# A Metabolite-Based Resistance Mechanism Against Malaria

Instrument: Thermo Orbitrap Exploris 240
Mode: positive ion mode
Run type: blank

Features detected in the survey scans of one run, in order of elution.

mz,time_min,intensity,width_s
800.3654,15.65,2.3e4,8
800.7876,15.65,2.2e4,19
126.0547,15.65,1.5e4,21
843.9438,15.66,5.5e4,7
800.2079,15.66,4.1e4,14
844.5509,15.66,2.9e4,12
161.9692,15.66,2.7e4,158
759.6517,15.66,2.4e4,8
846.7736,15.66,2.2e4,11
238.9067,15.66,1.4e4,7
352.2321,15.66,1.3e4,8
802.4709,15.68,3.2e4,8
857.6689,15.68,2.2e4,11
892.9977,15.68,2.1e4,9
114.1274,15.68,1.3e4,8
109.0757,15.68,1.2e4,5
841.6661,15.70,3.8e4,27
759.3004,15.70,3.7e4,10
800.1022,15.70,3.4e4,4
163.1325,15.70,2.1e4,92
145.0968,15.70,1.8e4,8
843.8328,15.71,7.3e4,6
162.9670,15.73,8.3e4,204
796.9998,15.73,6.1e4,8
759.5005,15.73,3.9e4,8
759.4510,15.74,1.1e5,7
893.1753,15.74,4.2e4,14
841.9425,15.74,3.7e4,9
99.0914,15.74,2.5e4,286
758.6491,15.74,1.8e4,7
800.0502,15.76,3.2e4,6
798.4726,15.76,2.3e4,13
796.7892,15.76,2.0e4,13
145.9539,15.76,1.8e4,136
799.8409,15.76,1.7e4,7
343.3311,15.76,1.3e4,33
893.4113,15.77,4.1e4,5
844.1103,15.77,3.1e4,12
844.6634,15.77,3.1e4,13
857.2670,15.77,2.6e4,20
759.1994,15.77,2.5e4,9
799.9448,15.77,2.3e4,6
844.2738,15.77,2.3e4,10
894.2894,15.77,2.0e4,14
98.0961,15.77,1.4e4,13
889.8209,15.79,2.8e4,6
798.3689,15.79,2.1e4,6
849.1618,15.79,1.9e4,8
138.0910,15.79,1.6e4,13
799.1051,15.80,4.2e4,23
798.7367,15.80,2.7e4,6
857.5676,15.80,2.0e4,20
88.1118,15.80,1.6e4,8
189.0519,15.80,1.6e4,8
799.7377,15.82,3.6e4,18
846.6625,15.82,2.4e4,6
85.0757,15.82,1.7e4,14
342.9015,15.82,1.7e4,14
843.4424,15.83,3.2e4,10
892.4105,15.83,2.9e4,8
208.1327,15.83,2.3e4,152
850.6600,15.83,2.1e4,7
800.6828,15.83,2.0e4,6
757.3010,15.85,4.9e4,5
847.6626,15.85,2.1e4,10
779.6079,15.85,2.1e4,10
241.1834,15.85,1.6e4,7
146.0808,15.85,1.4e4,14
841.2211,15.87,1.0e5,6
799.5273,15.87,5.6e4,8
841.0543,15.87,5.5e4,7
796.8416,15.87,4.5e4,31
891.1160,15.87,3.1e4,9
798.9465,15.87,2.5e4,11
113.0706,15.87,2.3e4,171
721.3337,15.87,2.0e4,15
844.7195,15.87,1.8e4,4
293.1952,15.87,1.7e4,9
843.6097,15.88,6.3e4,6
188.9781,15.88,4.6e4,553
893.0563,15.88,3.2e4,6
798.2629,15.88,2.2e4,6
299.1822,15.88,1.3e4,18
759.5512,15.90,5.0e4,7
892.1156,15.90,3.7e4,8
842.7205,15.90,3.2e4,15
801.8387,15.90,2.8e4,7
802.1534,15.90,2.4e4,7
400.3049,15.90,1.8e4,14
849.9336,15.90,1.7e4,9
799.2112,15.91,7.1e4,6
762.2460,15.91,3.7e4,7
842.2763,15.91,3.4e4,5
842.9988,15.91,2.9e4,12
802.6256,15.91,2.6e4,7
762.3983,15.91,2.5e4,10
802.3129,15.91,2.3e4,10
890.1171,15.91,2.2e4,7
84.9594,15.91,2.0e4,172
779.4265,15.91,2.0e4,7
